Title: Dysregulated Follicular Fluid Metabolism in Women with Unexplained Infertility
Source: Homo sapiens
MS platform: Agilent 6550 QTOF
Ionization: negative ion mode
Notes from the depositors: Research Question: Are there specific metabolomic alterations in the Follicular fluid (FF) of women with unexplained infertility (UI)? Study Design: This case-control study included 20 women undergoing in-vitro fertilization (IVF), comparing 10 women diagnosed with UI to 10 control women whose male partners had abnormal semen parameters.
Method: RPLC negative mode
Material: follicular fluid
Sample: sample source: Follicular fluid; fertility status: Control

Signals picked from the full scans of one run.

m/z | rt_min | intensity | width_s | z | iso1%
432.9986 | 13.75 | 4.6e3 | 307 | - | -
236.9902 | 13.75 | 4.6e3 | 267 | - | -
549.0018 | 13.75 | 3.8e3 | 309 | - | -
789.0131 | 13.75 | 2.8e3 | 250 | - | -
472.9972 | 13.79 | 4.8e3 | 299 | - | -
597.0051 | 13.79 | 3.8e3 | 301 | - | -
579.0045 | 13.79 | 3.7e3 | 307 | - | -
629.0073 | 13.79 | 3.6e3 | 302 | - | -
557.0026 | 13.79 | 3.6e3 | 313 | - | -
641.0060 | 13.79 | 3.5e3 | 309 | - | -
729.0107 | 13.79 | 3.1e3 | 304 | - | -
212.9957 | 13.79 | 3.0e3 | 261 | - | -
825.0156 | 13.79 | 2.7e3 | 318 | - | -
266.7986 | 13.79 | 2.6e3 | 89 | - | -
416.9959 | 13.84 | 5.1e3 | 301 | - | -
308.9934 | 13.84 | 5.1e3 | 271 | - | -
462.9994 | 13.84 | 4.4e3 | 302 | - | -
364.9944 | 13.84 | 4.3e3 | 273 | - | -
565.0045 | 13.84 | 4.1e3 | 305 | - | -
294.9891 | 13.84 | 4.1e3 | 210 | - | -
146.9862 | 13.84 | 3.7e3 | 262 | - | -
517.0000 | 13.84 | 3.7e3 | 304 | - | -
681.0054 | 13.84 | 3.6e3 | 313 | - | -
128.9946 | 13.84 | 3.1e3 | 261 | - | -
803.0148 | 13.84 | 2.7e3 | 297 | - | -
819.0141 | 13.84 | 2.6e3 | 325 | - | -
380.9918 | 13.85 | 5.5e3 | 225 | - | -
368.9938 | 13.85 | 5.3e3 | 301 | - | -
392.9932 | 13.85 | 4.9e3 | 300 | - | -
376.9946 | 13.85 | 4.5e3 | 273 | - | -
434.9963 | 13.85 | 4.3e3 | 311 | - | -
426.9965 | 13.85 | 4.3e3 | 282 | - | -
573.0037 | 13.85 | 4.0e3 | 299 | - | -
645.0054 | 13.85 | 3.5e3 | 269 | - | -
631.0028 | 13.85 | 3.3e3 | 313 | - | -
659.0083 | 13.85 | 3.3e3 | 313 | - | -
741.0114 | 13.85 | 2.9e3 | 313 | - | -
198.9956 | 13.85 | 2.9e3 | 20 | - | -
302.9883 | 13.87 | 5.8e3 | 269 | - | -
408.9942 | 13.87 | 4.6e3 | 301 | - | -
